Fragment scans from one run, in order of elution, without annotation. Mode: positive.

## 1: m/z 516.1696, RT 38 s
peak_mz: 228.085 154.048 210.074 229.090 180.064 179.069 155.051 181.069 192.063 138.087
Height: 100.00 42.46 18.51 15.87 6.19 5.83 3.83 2.13 2.08 2.05

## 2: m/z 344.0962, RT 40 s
peak_mz: 185.040 154.047 140.003 228.085 344.095 182.032 154.017 168.016 238.070 114.005 154.002 192.063 128.021 316.101 210.074 180.063 149.010 191.035 256.079 134.058 282.098 145.015 138.055 262.066 163.004 126.006 177.023 164.070 219.016 127.013 208.996 212.088 234.073 298.089 229.089 174.089
Height: 100.00 35.96 24.71 23.28 21.45 14.67 13.49 12.84 10.98 10.55 10.06 7.92 7.55 7.03 6.86 5.30 4.95 4.53 4.29 4.24 4.07 3.63 3.46 3.46 3.40 3.38 3.37 3.31 3.23 2.89 2.66 2.61 2.58 2.57 2.35 2.24

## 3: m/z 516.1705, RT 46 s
peak_mz: 228.085 154.048 210.074 229.088 179.067 155.052 180.063 138.093 192.065
Height: 100.00 45.39 12.40 10.59 7.12 3.68 3.17 2.74 2.23

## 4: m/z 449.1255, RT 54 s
peak_mz: 449.127 405.136 265.060 359.095 406.137 153.053 317.085 363.120 387.125 283.069 307.068 403.084 273.097 345.109
Height: 100.00 98.97 12.67 12.18 10.78 10.62 10.30 9.00 8.79 8.03 7.01 6.95 4.80 4.74

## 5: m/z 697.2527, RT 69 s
peak_mz: 389.140 331.097 390.142 391.145 356.099
Height: 100.00 16.85 15.10 3.55 2.40

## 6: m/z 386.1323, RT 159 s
peak_mz: 127.036 327.142 279.073 145.045 103.038 99.042 329.122 187.058 109.027 182.033 219.015 201.005 177.005 178.046 321.080 85.026 297.083 371.134 363.100 245.096 169.043 329.088 237.024 261.058 140.982
Height: 100.00 90.67 54.54 51.03 41.99 35.01 29.71 26.07 24.96 22.45 21.90 21.48 21.34 21.06 21.06 20.23 19.80 19.80 15.20 15.06 13.81 13.39 12.55 11.16 10.74

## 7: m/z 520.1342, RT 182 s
peak_mz: 215.029 193.047 331.099 153.053 459.179 389.143 359.124 233.038 194.054 377.081 237.028
Height: 100.00 71.00 56.98 34.20 21.28 11.43 10.44 9.84 9.44 9.05 8.65

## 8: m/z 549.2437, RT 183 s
peak_mz: 235.142 147.042 153.053 218.116 236.145 148.046 154.058 89.107 219.118
Height: 100.00 73.39 40.33 22.11 16.26 9.01 3.95 3.77 3.33

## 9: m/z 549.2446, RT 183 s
peak_mz: 235.142 147.042 153.053 218.114 236.146 148.046 219.121 89.105 154.053 147.079
Height: 100.00 89.75 43.82 21.48 17.70 7.01 5.21 4.28 2.85 2.82

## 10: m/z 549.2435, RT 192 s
peak_mz: 235.142 147.042 153.053 218.116 236.145 148.046 154.057 219.119 237.147 89.106 116.068
Height: 100.00 76.37 46.61 24.33 14.04 8.36 5.93 3.92 3.49 2.76 2.60

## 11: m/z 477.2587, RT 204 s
peak_mz: 350.196 128.069 351.198 164.068 228.086 100.074 332.184 234.148 431.189 154.047 276.163 258.146 216.139 235.150 302.168 127.034 202.084 475.217 232.168 352.201 140.068 129.074 145.046 304.193 269.106 166.085 260.203 290.171 277.161 176.105 218.116
Height: 100.00 37.43 16.46 11.49 9.79 5.71 5.71 5.04 4.94 4.51 4.46 4.30 4.17 3.85 3.48 3.42 3.42 3.21 3.11 2.95 2.76 2.65 2.57 2.57 2.49 2.44 2.44 2.39 2.34 2.15 2.04

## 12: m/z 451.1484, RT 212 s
peak_mz: 329.063 299.053 353.064 300.056 395.075 330.066 365.065 325.068 339.084 413.086 163.037 354.065 377.064 311.052 127.038 287.053 383.079 367.082 349.070 340.089 366.066 313.067 297.074 331.067 414.085 326.073 431.097 286.043 396.080 301.060 283.060 368.084 352.056
Height: 100.00 92.63 30.00 18.85 18.36 16.38 16.00 15.97 15.88 12.29 8.60 7.82 7.61 6.74 6.51 5.88 5.01 4.79 3.93 3.63 3.53 3.43 3.28 3.27 2.98 2.80 2.79 2.51 2.40 2.27 2.09 2.05 2.01

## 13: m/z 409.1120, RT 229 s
peak_mz: 245.079 203.068 287.089 191.069 217.083 246.081 175.074 227.068 161.057 127.037 259.091 149.058 199.075 163.073 288.092 189.088 241.081 179.067 263.091 109.026 349.092 269.081 145.047 201.050 233.077 157.062 215.068 205.048 247.086 202.061 204.075 171.029 305.099 165.052 218.087 189.042
Height: 100.00 43.90 31.49 21.42 19.13 15.70 12.03 9.28 8.80 8.36 7.39 7.17 6.97 5.94 5.72 5.52 5.28 4.79 4.42 4.18 4.05 3.98 3.87 3.70 3.67 3.45 3.43 3.30 2.90 2.86 2.84 2.82 2.75 2.71 2.57 2.49

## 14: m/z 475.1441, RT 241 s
peak_mz: 167.068 209.079 191.069 227.089 233.079 127.037 168.072 275.089 251.090 210.082 159.027 379.101 317.064 317.101 181.084 221.079 192.071 145.049 109.026 179.068 293.099 97.027 228.093 234.084 231.049 205.082 155.068 153.124 276.093
Height: 100.00 52.83 32.13 27.10 20.06 10.22 10.16 8.39 8.15 7.03 5.66 5.55 5.29 5.06 4.75 4.20 4.14 3.91 3.89 3.24 3.18 3.04 2.88 2.69 2.49 2.35 2.22 2.13 2.00

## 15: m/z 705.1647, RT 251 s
peak_mz: 705.165 329.082 377.085 399.067 383.038 398.059 643.165 330.089 469.065 400.072 647.127 378.087 644.173 451.049 645.143 477.134 595.094 433.041 501.099 267.082 127.035 185.040 384.044 493.062 561.120 619.094 601.090 690.144 603.129 646.145 362.066 687.152 147.043 187.055 331.082 97.026
Height: 100.00 27.61 25.95 17.30 7.37 6.08 5.36 4.40 4.13 3.45 3.26 3.20 2.73 2.63 2.49 2.38 2.28 2.04 1.97 1.95 1.94 1.90 1.83 1.80 1.65 1.45 1.32 1.32 1.29 1.22 1.17 1.17 1.15 1.05 1.05 0.96

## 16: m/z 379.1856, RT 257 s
peak_mz: 244.167 262.179 192.100 297.105 334.202 379.185 176.105 362.156 216.137 362.195 282.184 352.211 212.143 252.173 256.168 242.150 254.190 245.172 242.187 263.183 186.123 154.047 135.116 201.117 204.137 280.081 295.092 363.200 335.204 188.110 270.183 243.163 187.110 223.067 300.191 377.086
Height: 100.00 68.60 50.88 42.04 40.97 36.13 33.54 28.74 28.64 25.73 25.49 22.49 21.64 19.40 17.24 17.15 16.24 15.65 15.15 14.49 14.32 14.23 13.90 13.73 13.49 12.82 12.57 12.57 12.41 11.74 11.74 11.41 11.32 10.99 10.99 10.99

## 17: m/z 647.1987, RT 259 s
peak_mz: 147.042 309.095 193.047 291.085 647.193 148.045 347.077 127.035 165.053 129.051 645.298 644.014 119.044 194.048 483.119
Height: 100.00 19.38 13.12 12.48 12.35 9.81 7.07 6.05 6.02 5.99 3.75 2.74 2.64 2.64 2.64

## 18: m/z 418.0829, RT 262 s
peak_mz: 347.074 332.052 348.078 201.004 127.036 98.973 219.017 182.995 333.056 164.983 403.027 301.038 349.083 261.029 220.030 158.995 171.000 319.076 105.033
Height: 100.00 32.30 18.68 9.78 8.18 8.14 7.00 6.70 6.70 5.18 5.10 4.76 4.60 4.47 4.13 3.63 3.63 3.41 3.33

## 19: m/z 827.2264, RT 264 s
peak_mz: 377.086 127.037 378.088 145.047 187.058 271.079 103.036 379.092 289.090 97.027
Height: 100.00 23.57 21.72 11.41 9.18 5.82 3.45 3.17 2.20 2.07

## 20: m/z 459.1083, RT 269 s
peak_mz: 297.054 299.051 298.059 144.099 300.053 158.973 255.006 176.039 109.075 257.005 200.985 160.972 301.047 213.003 159.977 147.041
Height: 100.00 60.60 15.91 11.58 7.28 7.02 6.14 5.02 4.63 4.63 4.54 3.86 3.05 2.76 2.55 2.11

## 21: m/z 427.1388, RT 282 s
peak_mz: 137.058 291.101 231.078 260.079 259.073 161.058 263.107 276.077 292.106 232.084 248.083 199.072 203.082 277.083 323.126 138.060 308.103 133.062 293.082 261.086 180.062 135.118 105.068 122.034 220.087 264.106 280.110 162.061 204.088 233.090 197.065
Height: 100.00 89.45 38.09 34.79 34.28 29.27 27.22 26.20 24.78 21.75 20.61 18.73 14.18 12.05 9.28 8.71 7.67 7.04 6.41 6.37 6.16 5.79 5.37 5.32 5.11 5.06 5.06 4.75 4.64 4.59 4.07

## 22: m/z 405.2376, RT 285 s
peak_mz: 405.238 317.224 345.216 204.170 269.118 337.176 135.115 377.242 224.089 268.113 262.137 277.151 278.157 318.219 119.082 273.198 134.090 248.148 271.182 206.159 318.169 161.130 254.095 147.100
Height: 100.00 16.02 7.92 6.09 5.91 4.44 3.61 3.46 3.43 3.41 3.04 2.81 2.58 2.58 2.55 2.55 2.48 2.48 2.24 2.17 2.17 2.04 2.01 1.99

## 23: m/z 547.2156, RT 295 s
peak_mz: 547.215 147.042 180.102 351.143 352.142 219.061 395.098 145.044
Height: 100.00 18.24 15.06 11.74 4.71 4.41 4.06 3.92

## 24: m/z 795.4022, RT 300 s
peak_mz: 319.139 795.406 778.379 696.334 432.224 285.154 678.324 779.383 777.394 750.381 404.227 679.317 760.366 265.117 486.270 237.121 283.143 482.201 120.079 566.226 595.291 437.181 767.411 668.342 136.074 515.263 550.265 649.337 320.138 311.137 697.340 531.289 614.331 565.243 228.132 387.203
Height: 100.00 90.82 80.13 55.42 53.12 52.10 50.20 47.09 46.92 43.38 42.31 38.72 36.67 36.35 31.49 30.22 29.81 28.52 28.34 27.22 26.56 25.02 24.99 23.74 22.99 22.52 22.18 21.22 20.78 20.31 20.15 20.07 19.65 19.63 19.53 19.43

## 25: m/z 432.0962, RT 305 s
peak_mz: 253.053 229.045 244.048 207.063 338.071 247.055 235.042 254.055 332.074 206.056 208.067 230.049 226.037 246.044 245.050 255.051 178.060
Height: 100.00 72.41 54.88 31.37 16.93 10.35 9.12 5.31 4.52 4.44 3.43 3.41 2.93 2.60 2.53 2.15 2.01

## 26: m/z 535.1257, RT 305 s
peak_mz: 253.052 338.071 244.048 235.043 347.077 339.074 254.053 329.069 245.050 226.038 255.049
Height: 100.00 65.33 48.32 8.11 6.41 5.71 5.51 3.37 2.63 2.48 2.22

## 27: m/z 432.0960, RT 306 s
peak_mz: 229.045 253.053 207.063 244.048 247.056 135.115 230.048 208.066 338.070 137.130 254.054 235.041 246.045 206.053 192.066 221.112 203.108 245.053
Height: 100.00 56.84 44.34 23.79 13.38 7.51 7.09 6.41 5.26 4.67 4.67 4.53 2.50 2.36 2.27 2.27 2.21 2.13

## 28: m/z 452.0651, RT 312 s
peak_mz: 239.030 217.047 263.037 254.033 257.041 207.063 218.049 247.059 256.026 353.048 240.038 216.040 245.028 231.080 154.048 264.038 202.024 235.131
Height: 100.00 98.44 60.64 29.27 25.44 15.44 13.75 11.21 9.58 9.55 7.64 7.35 6.59 6.17 3.72 3.59 3.56 3.12

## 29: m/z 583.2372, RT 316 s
peak_mz: 363.125 583.237 364.128 135.113 469.163 139.038 317.079 581.214 203.107
Height: 100.00 33.50 16.82 4.20 3.99 3.53 3.20 2.90 2.73

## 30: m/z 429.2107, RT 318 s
peak_mz: 135.115 203.105 221.115 127.037 175.109 136.118 204.108 93.069 135.043 157.099 147.114 133.100 153.052 179.069 137.130 109.027 107.085 161.057 147.042 123.042 176.112 165.052 161.093 222.119 185.094 119.084 105.068 177.125 128.040 97.026
Height: 100.00 74.76 30.66 24.35 20.28 12.00 10.41 10.11 9.09 8.94 7.88 7.00 5.80 5.33 5.02 4.68 4.53 4.24 4.09 3.72 3.69 3.64 3.62 3.16 3.03 3.01 2.67 2.33 2.31 2.08

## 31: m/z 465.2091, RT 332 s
peak_mz: 245.097 465.208 246.101 351.141 421.213 297.084 279.073 261.058
Height: 100.00 35.23 12.08 5.62 2.80 2.67 2.08 2.01

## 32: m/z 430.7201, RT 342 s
peak_mz: 430.720 130.063 416.724 360.180 366.191 417.224 381.204 374.186 388.209 331.672 170.055 360.681 359.686 359.184 422.217 417.723 367.193 366.688 233.110 332.170 228.082 283.141 421.716 275.155 408.712 352.690 351.181 305.154 354.679 368.193 386.201 347.171 368.154 388.709 341.144 331.166
Height: 100.00 30.54 10.90 9.56 7.70 5.73 5.32 4.38 4.38 4.23 3.71 3.49 3.28 3.00 2.76 2.74 2.73 2.71 2.63 2.56 2.43 2.43 2.26 2.21 2.19 2.13 2.08 1.97 1.87 1.87 1.65 1.63 1.58 1.56 1.52 1.50

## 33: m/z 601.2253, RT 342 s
peak_mz: 381.115 601.225 382.117 219.062 185.040 430.722
Height: 100.00 20.31 16.09 8.37 4.00 2.79

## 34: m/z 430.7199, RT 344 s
peak_mz: 430.720 130.063 374.176 360.182 228.085 366.187 416.728 331.665 408.209 170.060 154.049 381.205 267.130 360.681 381.708 131.067 295.130 345.670 417.217 366.688 341.147
Height: 100.00 65.23 18.59 17.29 15.91 14.90 10.73 9.92 8.73 7.98 7.61 6.80 6.49 6.49 6.43 5.74 5.68 5.62 5.62 4.86 4.80

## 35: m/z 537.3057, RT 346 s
peak_mz: 355.226 327.230 101.059 281.224 309.219 337.214 119.069 328.235 135.114 501.286 356.226 445.289 187.112 519.298 255.206 147.115 338.216 217.072 310.223 282.229 473.289 83.048 159.115 173.131 71.048 203.103 446.291 257.221 173.081 175.144 319.207 283.237 121.100 357.223 245.152 161.128
Height: 100.00 73.29 44.48 34.38 25.07 23.03 19.56 18.33 17.93 17.87 17.72 17.52 16.60 15.53 11.59 11.03 10.01 9.81 9.65 9.55 9.25 7.92 7.61 7.61 6.90 6.84 6.69 6.49 6.23 6.13 6.08 5.92 5.77 5.36 5.31 5.26

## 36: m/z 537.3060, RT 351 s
peak_mz: 355.226 327.230 328.234 337.214 309.219 281.224 356.229 135.115 445.294 173.130 101.057 147.115 187.108 221.114 203.105 253.194 373.236 133.100 273.146 255.210 310.223 291.207 282.226 159.116 245.150 149.131 338.217 254.197 211.142 301.220 446.294 383.220 329.242 145.099 257.156 203.043
Height: 100.00 97.31 29.83 26.93 25.88 22.66 20.84 15.49 10.19 10.16 9.86 8.34 8.24 7.88 7.48 7.35 7.25 7.12 6.76 6.73 6.33 6.23 5.83 5.24 5.21 4.88 4.65 4.55 4.45 4.45 4.25 4.09 3.86 3.73 3.69 3.59

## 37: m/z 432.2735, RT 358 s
peak_mz: 228.084 432.275 154.048 229.089 210.074 180.064 164.069 155.053 138.051 182.079 188.055 138.088
Height: 100.00 78.66 44.17 12.52 12.19 5.46 3.26 2.55 2.47 2.20 2.08 2.02

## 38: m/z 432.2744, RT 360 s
peak_mz: 228.085 432.273 154.047 133.063 229.087 210.077 138.090
Height: 100.00 84.77 44.46 31.10 14.39 12.35 4.97

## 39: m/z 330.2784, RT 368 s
peak_mz: 138.089 330.275 178.120 262.218 192.134 131.083 176.104
Height: 100.00 17.72 13.29 8.11 5.47 5.06 5.06

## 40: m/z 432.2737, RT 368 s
peak_mz: 228.084 432.274 154.048 210.074 229.088 180.063 155.051 138.089 138.053 164.069 372.249 182.079 166.084 211.077
Height: 100.00 94.14 59.96 20.19 10.29 6.00 4.43 3.71 3.64 2.83 2.82 2.55 2.25 2.08

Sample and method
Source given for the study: food metagenome
Acquired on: maXis
This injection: setting: solid material, frozen; food category: food_source_plant; material: Lime_peel; extract: ethanol-water (19:1); method: C18 reverse phase UHPLC, ESI positive, Bruker maXis impact HD
Project: GFOP - Food - Beverage - Data set 1
